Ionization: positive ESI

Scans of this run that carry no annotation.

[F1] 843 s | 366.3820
88.0793: 127
102.0942: 58
165.9834: 53
166.9916: 68
199.9696: 43
284.3025: 999
285.3043: 182

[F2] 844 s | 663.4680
327.0842: 330
328.0889: 52
383.1481: 492
384.1517: 76
439.2112: 804
440.2134: 165
495.2746: 999
496.2810: 208
551.3407: 103
663.4723: 45

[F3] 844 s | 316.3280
70.0684: 276
79.0568: 305
85.1056: 195
88.0796: 979
106.0899: 909
119.0936: 269
149.0329: 999
150.0364: 241
162.0419: 599
316.3253: 576

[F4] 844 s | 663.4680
327.0841: 320
383.1483: 543
384.1517: 85
439.2121: 801
440.2163: 181
495.2755: 999
496.2794: 255
497.2817: 42
551.3391: 103

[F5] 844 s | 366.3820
88.0768: 155
102.0948: 150
116.1084: 74
166.9902: 71
199.9712: 64
200.2057: 483
201.2094: 73
284.3017: 999
285.3059: 156
324.3360: 63

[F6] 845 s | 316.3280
70.0685: 194
88.0789: 499
106.0913: 721
109.0166: 127
136.1135: 135
149.0341: 999
162.0384: 531
163.0360: 217
298.3159: 223
316.3276: 219

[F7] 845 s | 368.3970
88.0793: 151
102.0940: 122
116.1116: 50
165.9845: 80
166.9878: 81
199.9693: 54
200.2063: 660
201.2070: 58
285.3073: 53
368.3982: 999

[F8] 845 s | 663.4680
327.0844: 314
383.1493: 498
384.1556: 95
439.2143: 723
440.2161: 224
441.2197: 54
495.2769: 999
496.2836: 281
551.3365: 79
552.3438: 56

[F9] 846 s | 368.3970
88.0788: 208
102.0941: 149
165.9811: 75
200.2078: 640
201.2133: 70
256.2719: 34
267.0022: 49
285.3101: 48
324.3346: 66
368.3984: 999

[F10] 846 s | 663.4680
121.0169: 60
327.0845: 251
383.1489: 517
384.1520: 172
439.2120: 791
440.2137: 236
495.2767: 999
496.2813: 376
551.3348: 166
663.4747: 67

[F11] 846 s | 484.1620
102.0990: 28
124.0880: 31
127.0718: 25
137.0462: 30
212.2490: 26
256.2589: 23
345.2852: 24
376.0627: 25
423.4467: 25
484.1628: 999

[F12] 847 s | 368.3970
74.0611: 42
88.0798: 165
102.0961: 178
116.1076: 49
166.9893: 68
200.2071: 841
201.2083: 147
267.0065: 45
324.3347: 57
368.3984: 999

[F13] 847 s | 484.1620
123.0838: 23
195.0094: 20
222.1124: 19
301.1602: 25
307.0104: 20
377.0583: 21
388.0812: 61
391.0686: 20
400.2985: 18
484.1638: 999

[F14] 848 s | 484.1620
93.0444: 22
126.0178: 28
135.0842: 29
135.1112: 18
212.2392: 29
222.9461: 23
240.2347: 20
292.9823: 20
468.1342: 33
484.1622: 999

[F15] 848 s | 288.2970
70.0676: 468
71.0860: 132
88.0788: 999
89.0730: 50
105.0769: 68
106.0917: 223
148.0847: 49
248.9912: 82
270.2899: 144
288.2966: 283

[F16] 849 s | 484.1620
193.9785: 50
261.9017: 57
292.9836: 54
311.2906: 63
326.3059: 47
331.3149: 44
388.1899: 106
448.3153: 51
455.1418: 58
484.1606: 999

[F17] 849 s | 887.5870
405.1452: 62
645.3583: 878
646.3625: 218
887.5872: 999

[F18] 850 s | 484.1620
88.0803: 41
94.0793: 47
178.1259: 44
218.0529: 113
257.2783: 88
292.9852: 46
301.9990: 52
330.9627: 48
390.1026: 59
484.1670: 999

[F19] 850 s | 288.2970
70.0706: 306
80.0538: 68
88.0791: 999
91.0640: 75
106.0903: 651
156.0985: 68
249.0012: 64
250.9745: 69
270.2905: 129
288.2978: 347

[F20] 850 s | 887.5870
405.1451: 48
645.3585: 838
646.3636: 210
887.5870: 999

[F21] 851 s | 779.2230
236.1552: 21
267.0095: 18
269.0082: 17
271.0016: 11
281.0589: 14
282.0581: 11
283.0599: 20
284.0530: 15
357.0735: 13
779.2247: 999

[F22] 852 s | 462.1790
141.9819: 116
183.9941: 60
224.9637: 54
266.9788: 91
306.9997: 86
320.0079: 63
345.1535: 38
420.1668: 145
444.1751: 47
462.1812: 999

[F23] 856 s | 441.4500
212.2442: 121
230.2537: 999
231.2564: 139

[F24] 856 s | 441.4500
212.2440: 115
230.2544: 999
231.2574: 151

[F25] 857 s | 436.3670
91.0579: 999
165.0766: 51
166.0833: 106
181.1065: 127

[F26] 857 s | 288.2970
70.0682: 189
88.0789: 999
106.0896: 721
205.0222: 89
226.2654: 72
248.9928: 175
250.9732: 125
252.9504: 68
270.2842: 151
288.2970: 261

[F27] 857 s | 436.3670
91.0577: 999
92.0605: 51
106.0683: 67
165.0753: 76
166.0821: 119
181.1062: 141

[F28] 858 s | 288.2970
70.0681: 372
85.1046: 83
88.0798: 999
102.0969: 187
106.0907: 612
107.0947: 245
179.0045: 58
248.9970: 187
250.9915: 132
288.2940: 400

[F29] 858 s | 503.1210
73.0499: 386
147.0712: 860
149.0494: 320
248.9951: 205
265.0262: 666
268.9918: 332
281.0574: 999
282.0616: 411
326.9726: 526
462.1769: 419

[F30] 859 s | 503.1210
147.0684: 675
149.0510: 393
249.0012: 271
252.9608: 185
265.0248: 678
281.0573: 999
282.0615: 628
283.0547: 246
326.9799: 335
462.1739: 388

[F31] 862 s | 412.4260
212.2434: 290
227.2056: 114
230.2538: 999
231.2570: 128

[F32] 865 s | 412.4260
212.2433: 271
227.2075: 101
230.2541: 999
231.2567: 164

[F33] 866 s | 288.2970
62.0619: 75
70.0676: 619
71.0924: 81
88.0792: 999
102.0977: 132
106.0905: 719
147.0908: 95
155.9959: 68
270.2860: 165
288.2953: 304

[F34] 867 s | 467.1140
225.9722: 199
236.0508: 124
290.0748: 158
345.1526: 701
346.1592: 174
362.1809: 225
379.1518: 227
388.1902: 201
420.1671: 266
467.1114: 999

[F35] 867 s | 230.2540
77.0258: 124
107.0653: 311
115.0600: 83
143.0798: 74
148.0918: 999
149.0717: 122
150.0662: 182
152.9802: 76
161.0755: 143
198.0895: 78

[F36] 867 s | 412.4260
212.2434: 263
227.2067: 114
230.2539: 999
231.2574: 142

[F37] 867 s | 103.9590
62.0186: 397
65.0415: 967
68.0527: 414
77.0311: 397
77.0430: 846
91.0391: 432
92.0616: 999
93.0600: 397

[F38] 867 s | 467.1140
107.0937: 65
264.9751: 110
345.1516: 526
346.1567: 94
362.1840: 201
363.1762: 76
379.1430: 180
420.1711: 193
421.1776: 73
467.1134: 999

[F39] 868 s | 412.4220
212.2425: 245
227.2078: 93
230.2540: 999
231.2565: 125

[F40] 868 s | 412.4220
212.2429: 229
213.2455: 43
227.2047: 73
230.2541: 999
231.2574: 122

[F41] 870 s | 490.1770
266.9768: 62
292.9821: 44
320.0031: 46
406.1490: 101
430.1579: 62
432.1340: 120
448.1641: 999
449.1673: 222
450.1604: 104

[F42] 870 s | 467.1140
224.9670: 68
226.9647: 62
240.9727: 82
345.1598: 212
346.1588: 201
379.1453: 77
381.1291: 50
420.1703: 202
421.1689: 106
467.1129: 999

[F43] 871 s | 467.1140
294.9781: 186
307.9887: 258
345.1595: 591
346.1575: 233
362.1731: 323
379.1352: 236
406.1154: 245
420.1625: 348
449.1433: 343
467.1072: 999

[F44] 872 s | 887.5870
347.1025: 25
405.1462: 51
631.3406: 233
632.3431: 45
645.3576: 322
646.3624: 69
659.3721: 94
660.3850: 26
887.5856: 999

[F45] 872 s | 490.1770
141.9821: 43
266.9792: 96
292.9818: 60
306.9963: 51
406.1524: 105
430.1538: 80
432.1371: 148
448.1647: 999
449.1677: 239
450.1603: 119

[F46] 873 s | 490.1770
141.9813: 41
266.9793: 76
305.9853: 43
306.9963: 45
406.1523: 101
430.1518: 65
432.1343: 123
448.1651: 999
449.1682: 208
450.1608: 114

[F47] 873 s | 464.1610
252.9618: 194
292.9824: 516
293.9868: 169
305.9911: 453
345.1546: 167
348.0365: 161
376.0699: 159
446.1487: 999
447.1539: 281
448.1493: 152

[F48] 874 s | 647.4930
81.0734: 935
93.0740: 388
95.0886: 648
107.0894: 328
109.1053: 487
121.1053: 482
183.0863: 369
187.0803: 703
225.0971: 999
227.1133: 406

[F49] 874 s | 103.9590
65.0431: 999
65.0727: 100
66.0501: 132
79.0548: 128
80.0604: 100
91.0556: 128
92.0572: 309

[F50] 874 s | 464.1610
252.9605: 164
292.9822: 495
293.9864: 147
305.9904: 463
362.0523: 136
376.0683: 141
390.0832: 151
446.1501: 999
447.1523: 206
448.1484: 137

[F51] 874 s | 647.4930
81.0730: 999
93.0735: 379
95.0892: 766
107.0896: 528
109.1049: 448
121.1053: 539
123.1216: 296
187.0803: 811
225.0978: 981
227.1134: 293

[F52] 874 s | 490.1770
141.9836: 55
266.9783: 48
292.9796: 59
406.1519: 97
430.1531: 75
432.1347: 146
448.1642: 999
449.1680: 207
450.1623: 118

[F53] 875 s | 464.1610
252.9620: 180
292.9820: 496
293.9855: 207
305.9892: 469
334.0213: 142
348.0383: 156
390.0853: 178
446.1486: 999
447.1513: 278
448.1478: 152

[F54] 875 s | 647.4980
81.0737: 834
93.0737: 334
95.0895: 611
107.0897: 440
109.1049: 371
121.1053: 434
183.0857: 268
187.0810: 614
225.0974: 999
227.1114: 317

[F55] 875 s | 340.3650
74.0648: 179
83.0863: 127
88.0824: 169
93.0744: 204
95.0857: 137
102.0934: 484
116.1093: 125
214.2252: 103
228.2418: 97
340.3691: 999

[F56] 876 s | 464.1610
252.9612: 175
292.9825: 414
293.9861: 157
305.9909: 443
348.0375: 166
376.0700: 127
390.0830: 174
446.1490: 999
447.1525: 246
448.1491: 155

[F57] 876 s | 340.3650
69.0686: 91
72.0889: 64
74.0643: 61
83.0906: 137
88.0780: 999
102.0979: 173
106.0693: 58
116.1127: 216
131.1343: 70
340.3670: 964

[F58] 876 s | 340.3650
69.0727: 139
88.0793: 683
102.0934: 557
107.0890: 145
114.0984: 203
121.0858: 191
130.1244: 153
134.0999: 235
298.3096: 251
340.3658: 999

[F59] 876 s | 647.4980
81.0738: 833
93.0739: 273
95.0891: 739
107.0895: 389
109.1051: 360
121.1049: 430
183.0849: 263
187.0804: 674
225.0971: 999
227.1127: 314

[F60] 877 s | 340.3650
88.0787: 479
97.1119: 88
102.0955: 370
116.1105: 62
117.1131: 128
130.1233: 88
134.0162: 87
135.1224: 101
144.1397: 100
340.3648: 999
